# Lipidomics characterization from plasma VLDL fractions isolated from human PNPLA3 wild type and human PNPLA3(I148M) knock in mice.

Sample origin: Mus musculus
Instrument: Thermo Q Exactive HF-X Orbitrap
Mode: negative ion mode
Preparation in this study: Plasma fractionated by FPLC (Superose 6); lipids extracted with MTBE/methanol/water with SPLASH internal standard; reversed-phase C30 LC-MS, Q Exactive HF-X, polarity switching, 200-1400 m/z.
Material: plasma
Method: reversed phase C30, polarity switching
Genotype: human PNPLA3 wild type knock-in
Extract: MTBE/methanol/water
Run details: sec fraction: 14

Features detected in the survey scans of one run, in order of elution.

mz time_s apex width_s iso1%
229.0081 337 6.3e4 41 -
616.8700 338 7.9e4 53 -
334.0263 338 4.5e4 6 -
272.0508 339 4.5e4 10 -
227.0281 340 6.3e4 43 -
426.8862 340 6.0e4 7 -
208.0725 342 7.9e4 187 -
506.8720 342 6.5e4 100 -
584.8410 342 6.3e4 8 -
316.0963 342 5.9e4 54 -
244.0554 343 5.8e4 71 -
588.8354 345 7.6e4 83 -
554.9384 345 6.2e4 11 -
235.9192 345 5.8e4 11 -
304.9144 346 6.2e4 10 -
504.8767 346 6.2e4 11 -
316.9607 346 5.7e4 6 -
371.1188 347 6.6e4 25 -
632.8831 347 5.6e4 10 -
548.8824 349 5.7e4 4 -
569.8676 349 4.4e4 12 -
346.9972 350 8.3e4 13 -
452.9231 350 6.5e4 17 -
392.8197 351 6.3e4 33 -
514.8938 352 7.8e4 36 -
347.8759 352 5.6e4 8 -
415.9251 352 5.5e4 4 -
249.9635 352 5.0e4 7 -
229.0504 354 7.9e4 13 -
301.5260 354 5.6e4 6 -
224.9390 355 1.1e5 37 -
251.0917 355 5.7e4 20 -
508.8696 355 4.5e4 11 -
472.9119 355 4.4e4 4 -
248.9493 357 1.8e5 9 -
504.8773 358 4.4e4 7 -
248.9373 359 2.0e5 20 -
362.8760 359 5.3e4 16 -
272.0507 360 6.3e4 30 -
548.8828 360 6.3e4 5 -
632.8832 360 5.5e4 5 -
204.9564 360 5.2e4 5 -
346.8839 360 4.9e4 9 -
456.8977 361 6.9e4 20 -
301.5258 362 4.7e4 6 -
210.8837 363 1.9e5 4 -
219.0983 363 7.1e4 36 -
472.9114 363 5.2e4 22 -
347.8758 364 8.1e4 13 -
480.9601 364 5.2e4 20 -
392.8194 365 6.5e4 10 -
490.8584 365 5.9e4 11 -
346.9972 365 4.9e4 5 -
248.9495 366 1.8e5 10 -
638.8130 366 7.8e4 63 -
522.9099 367 5.9e4 12 -
460.8916 367 4.9e4 11 -
201.0988 369 5.8e4 17 -
227.0281 369 5.8e4 5 -
230.0415 369 5.3e4 8 -
376.0675 369 6.1e4 5 -
621.8669 369 5.9e4 21 -
590.8976 369 5.7e4 21 -
248.8293 370 8.8e4 55 -
248.7301 370 8.2e4 10 -
383.0800 370 6.2e4 11 -
486.9520 371 5.7e4 34 -
690.7828 371 5.6e4 11 -
542.8534 372 8.7e4 12 -
247.7947 372 7.1e4 32 -
229.0079 372 6.6e4 21 -
357.9047 372 5.6e4 19 -
316.9607 373 4.5e4 7 -
572.8218 374 5.2e4 38 -
242.1765 375 6.3e4 12 -
574.8171 375 5.2e4 6 -
224.9340 376 1.1e5 14 -
230.0414 376 6.0e4 12 -
452.9230 376 5.4e4 8 -
426.8860 377 6.8e4 11 -
301.5243 377 4.8e4 11 -
582.8829 377 5.5e4 9 -
212.9648 379 8.2e4 29 -
522.9102 380 4.9e4 6 -
243.0604 381 5.4e4 20 -
670.8375 381 4.9e4 10 -
346.8598 382 7.3e4 44 -
249.1165 382 7.0e4 22 -
347.8759 382 5.2e4 8 -
248.9375 384 1.5e5 9 -
638.8125 384 5.6e4 7 -
224.9330 385 1.2e5 6 -
248.7294 385 1.1e5 6 -
227.0282 385 5.6e4 10 -
585.9092 387 8.6e4 13 -
235.9192 387 6.7e4 13 -
666.8445 387 6.4e4 12 -
297.1532 388 5.4e4 12 -
325.1844 389 9.3e4 69 -
480.9609 389 8.5e4 4 -
534.8669 389 6.2e4 5 -
393.9435 389 5.3e4 5 -
466.9448 390 1.3e5 27 -
548.9478 390 7.5e4 10 -
619.8700 390 5.4e4 14 -
554.9385 392 9.1e4 22 -
636.8777 392 9.1e4 28 -
376.0680 392 8.0e4 8 -
424.8886 392 6.8e4 17 -
472.9358 393 1.2e5 13 -
504.8773 393 7.5e4 37 -
686.7901 393 6.9e4 14 -
670.8384 393 6.8e4 6 -
384.9485 393 6.5e4 9 -
219.0983 393 6.0e4 26 -
566.8920 393 5.1e4 7 -
494.8719 393 4.7e4 7 -
586.8379 393 1.3e5 16 -
534.9314 393 1.1e5 12 -
249.9638 393 8.8e4 15 -
838.9487 393 6.9e4 10 -
692.7803 393 5.9e4 10 -
844.9480 394 9.9e4 21 -
576.8827 394 9.8e4 13 -
239.9028 394 4.5e4 6 -
249.0097 395 1.7e5 10 -
247.7949 395 8.0e4 27 -
346.9975 395 7.1e4 26 -
644.8046 396 8.5e4 57 -
230.0412 396 6.8e4 6 -
212.9106 397 1.9e5 4 -
492.8560 397 1.0e5 57 -
688.7869 397 7.5e4 12 -
212.9789 397 6.7e4 59 -
250.9804 398 7.2e4 62 -
572.8216 399 6.8e4 16 -
243.0604 400 8.1e4 22 -
587.9068 400 8.1e4 71 -
571.8933 400 6.9e4 30 -
530.9337 400 5.4e4 6 -
362.8758 400 4.8e4 9 -
251.0916 401 9.3e4 28 -
250.1602 401 8.3e4 47 -
838.9485 401 7.8e4 28 -
472.9110 401 7.6e4 21 -
670.8385 401 8.8e4 20 -
372.1138 401 7.6e4 21 -
244.1139 401 6.5e4 23 -
642.8070 402 1.3e5 39 -
500.9065 402 1.1e5 70 -
242.1765 402 9.0e4 43 -
384.9485 402 7.2e4 4 -
480.9606 403 9.8e4 14 -
566.8921 403 7.9e4 16 -
544.8473 404 5.3e4 10 -
224.9330 405 1.3e5 16 -
556.8711 405 9.6e4 94 -
584.8407 405 8.8e4 40 -
690.7842 405 8.0e4 34 -
658.8199 406 1.3e5 24 -
311.1691 406 9.7e4 30 -
230.0414 406 6.6e4 13 -
460.8918 406 6.3e4 8 -
249.9638 407 7.8e4 6 -
564.8956 407 6.5e4 9 -
554.8739 408 1.9e5 91 -
598.9224 408 9.0e4 19 -
569.8678 408 6.6e4 10 -
582.8832 408 6.1e4 11 -
201.0988 408 5.6e4 18 -
285.9093 408 1.0e5 9 -
534.8669 408 8.6e4 27 -
424.8883 408 6.1e4 5 -
666.8451 409 8.9e4 27 -
359.1089 409 5.7e4 8 -
536.8641 410 1.5e5 57 -
470.9131 410 6.2e4 12 -
225.9081 410 6.0e4 5 -
600.8546 410 4.7e4 4 -
482.9578 411 1.8e5 70 -
572.8218 411 6.3e4 11 -
249.1167 412 9.5e4 48 -
522.9100 412 9.3e4 39 -
503.9071 412 7.1e4 18 -
505.9037 412 6.9e4 18 -
514.9214 413 1.2e5 46 -
486.9522 413 9.6e4 73 -
688.9578 413 7.0e4 13 -
227.0280 413 6.6e4 9 -
301.5262 413 6.0e4 4 -
686.7898 413 5.3e4 11 -
249.9638 414 7.2e4 4 -
331.9731 415 9.3e4 59 -
212.9648 415 8.5e4 22 -
602.9165 416 6.0e4 12 -
456.8978 416 1.0e5 13 -
573.8911 416 7.3e4 19 -
256.9554 416 7.0e4 16 -
384.9486 416 7.0e4 13 -
548.8828 417 1.0e5 42 -
346.8598 417 5.9e4 12 -
506.8722 418 1.0e5 78 -
249.9635 418 7.1e4 15 -
343.1242 418 7.0e4 9 -
299.0978 418 6.2e4 13 -
550.8801 419 1.8e5 98 -
248.8303 419 1.1e5 44 -
542.8533 419 9.6e4 81 -
229.0494 419 9.0e4 9 -
250.9804 419 7.2e4 7 -
574.8188 419 5.8e4 8 -
458.8947 420 1.2e5 60 -
490.8587 420 8.1e4 52 -
372.1139 420 7.8e4 27 -
267.0679 420 6.9e4 6 -
763.6052 420 6.6e4 20 -
589.9041 421 7.4e4 6 -
209.1538 422 4.9e4 12 -
229.0508 423 8.6e4 6 -
469.9456 423 5.5e4 5 -
250.1605 424 8.9e4 7 -
362.9414 424 6.8e4 22 -
249.0233 425 1.5e5 83 -
294.9537 425 7.6e4 8 -
536.9293 425 1.9e5 83 -
508.8931 425 9.4e4 111 -
471.9429 425 4.9e4 11 -
568.8928 426 1.9e5 76 -
688.9592 426 5.2e4 9 -
668.8423 427 1.1e5 67 -
508.8686 427 5.6e4 7 -
299.0980 428 7.1e4 10 -
532.9314 429 8.3e4 53 -
384.9485 429 6.0e4 14 -
200.9188 429 4.5e4 8 -
576.8823 430 9.6e4 50 -
494.8529 430 9.3e4 44 -
554.9389 430 9.2e4 41 -
480.9611 430 9.2e4 23 -
607.8521 430 6.3e4 12 -
343.1242 430 5.6e4 8 -
237.0755 430 5.2e4 7 -
582.9093 431 1.3e5 38 -
249.9639 431 1.0e5 10 -
219.0984 431 7.2e4 25 -
227.0279 431 6.4e4 4 -
744.5983 431 6.4e4 6 -
534.8667 432 6.9e4 6 -
540.9240 433 1.0e5 32 -
470.9129 433 8.1e4 12 -
540.8341 433 6.6e4 7 -
474.9075 433 6.3e4 14 -
626.8562 433 4.8e4 11 -
590.8979 433 1.3e5 67 -
636.8780 433 1.2e5 55 -
743.5958 433 1.1e5 18 -
602.9151 433 4.9e4 7 -
652.8290 434 1.9e5 57 -
538.9266 434 1.7e5 74 -
550.9452 434 1.4e5 83 -
484.9549 434 1.4e5 92 -
610.8429 434 1.3e5 67 -
602.8536 434 1.2e5 90 -
212.9649 434 7.1e4 29 -
362.8761 434 7.0e4 9 -
519.9190 434 4.7e4 5 -
540.8577 435 1.6e5 82 -
590.8323 435 6.9e4 49 -
624.8592 436 1.8e5 72 -
640.8102 436 1.5e5 57 -
201.0988 436 7.1e4 24 -
242.1765 437 8.2e4 21 -
244.1138 437 7.4e4 35 -
793.6299 438 1.1e5 90 -
249.9637 438 9.9e4 6 -
359.1082 438 8.5e4 49 -
763.6063 438 4.8e4 10 -
670.8390 439 8.8e4 23 -
505.9041 439 6.2e4 6 -
330.1118 439 5.8e4 6 -
844.9485 440 8.7e4 18 -
357.0643 440 5.2e4 12 -
735.5828 440 1.9e5 19 43
814.6023 440 1.7e5 36 -
727.6500 440 8.2e4 20 -
256.9554 440 7.2e4 7 -
353.9547 440 7.1e4 43 -
415.9251 440 6.0e4 10 -
744.5987 440 5.3e4 7 -
262.9896 441 9.2e4 60 -
600.9194 441 8.6e4 67 -
634.8810 442 1.2e5 49 -
230.0415 442 6.5e4 15 -
530.9344 442 4.5e4 6 -
552.9425 443 1.3e5 105 -
248.8265 443 9.1e4 8 -
585.9098 443 6.9e4 34 -
248.7304 444 1.3e5 36 -
249.0146 444 1.2e5 5 -
623.8652 444 8.2e4 33 -
490.8590 444 7.0e4 21 -
660.8176 444 6.4e4 15 -
688.7874 445 1.2e5 11 -
249.9638 445 9.6e4 6 -
248.9280 445 8.4e4 7 -
209.1541 445 5.0e4 8 -
494.8723 445 4.3e4 6 -
236.9299 446 1.7e5 4 -
210.8838 446 1.7e5 5 -
250.9804 446 1.2e5 33 -
362.8762 446 1.0e5 23 -
471.9423 446 6.8e4 8 -
346.9973 447 9.4e4 46 -
584.8414 447 8.3e4 25 -
544.8485 447 5.8e4 8 -
248.8301 448 1.2e5 34 -
626.8552 449 5.4e4 6 -
414.9848 449 4.7e4 7 -
212.9789 450 9.4e4 95 -
247.7947 450 9.0e4 64 -
621.8678 450 8.5e4 92 -
522.9104 450 7.5e4 30 -
470.9136 450 5.7e4 8 -
227.0280 450 5.3e4 13 -
248.9374 451 1.9e5 9 -
588.8357 451 9.5e4 10 -
243.0605 451 7.9e4 21 -
655.8289 451 5.8e4 11 -
235.9192 452 6.2e4 9 -
619.8703 453 8.9e4 10 -
249.1203 453 8.3e4 23 -
249.9636 453 7.0e4 11 -
253.1448 453 6.4e4 10 -
571.8936 453 4.9e4 7 -
666.8458 454 7.5e4 44 -
249.0100 455 1.4e5 13 -
616.8704 456 1.4e5 60 -
249.2140 456 7.2e4 8 -
762.6021 456 1.1e5 34 52
325.1844 456 8.1e4 54 -
472.9111 456 7.5e4 43 -
480.9611 456 5.9e4 15 -
249.9639 457 1.1e5 13 -
632.8836 457 1.0e5 104 -
242.1764 457 8.0e4 6 -
369.8785 457 7.7e4 6 -
452.9234 458 1.2e5 53 -
548.8829 458 7.2e4 6 -
838.9487 458 6.9e4 13 -
301.5256 458 5.8e4 24 -
644.8041 459 7.0e4 26 -
267.0679 459 6.2e4 18 -
736.5863 460 9.2e4 23 -
727.6491 460 7.3e4 15 -
692.7816 460 6.7e4 18 -
317.0967 460 6.7e4 8 -
686.7896 461 6.2e4 16 -
690.7838 462 1.1e5 58 -
384.9482 462 6.8e4 6 -
585.9103 462 5.8e4 13 -
330.1119 463 6.7e4 24 -
607.8521 463 6.2e4 32 -
638.8130 463 1.4e5 55 -
372.1140 463 8.0e4 27 -
367.1352 463 5.3e4 24 -
242.1765 464 9.0e4 12 -
554.9390 464 7.7e4 12 -
737.5810 464 6.6e4 13 -
231.0480 464 6.3e4 9 -
249.1162 466 1.0e5 30 -
521.9156 466 5.5e4 7 -
224.9296 467 1.3e5 27 -
311.1691 467 8.8e4 63 -
250.9804 467 8.4e4 49 -
299.0980 468 7.1e4 27 -
343.1242 468 5.9e4 11 -
249.0100 469 1.4e5 10 -
245.9889 469 5.7e4 11 -
582.8825 470 6.9e4 18 -
369.8784 470 6.6e4 15 -
353.9546 470 5.5e4 11 -
576.8827 471 6.7e4 17 -
490.8585 471 5.2e4 8 -
571.8938 471 7.7e4 8 -
372.1274 471 7.1e4 9 -
229.0082 471 5.6e4 18 -
236.9297 472 9.4e4 13 -
253.1450 473 5.8e4 8 -
248.8297 474 1.1e5 11 -
794.6329 474 6.0e4 8 -
506.8714 475 5.6e4 4 -
548.8826 476 5.1e4 9 -
250.1603 477 8.9e4 113 -
590.8982 477 8.5e4 29 -
249.9637 477 7.8e4 4 -
357.0641 477 7.2e4 12 -
492.8557 477 6.6e4 6 -
267.0679 477 6.2e4 11 -
245.9890 477 6.1e4 8 -
317.0964 477 5.7e4 19 -
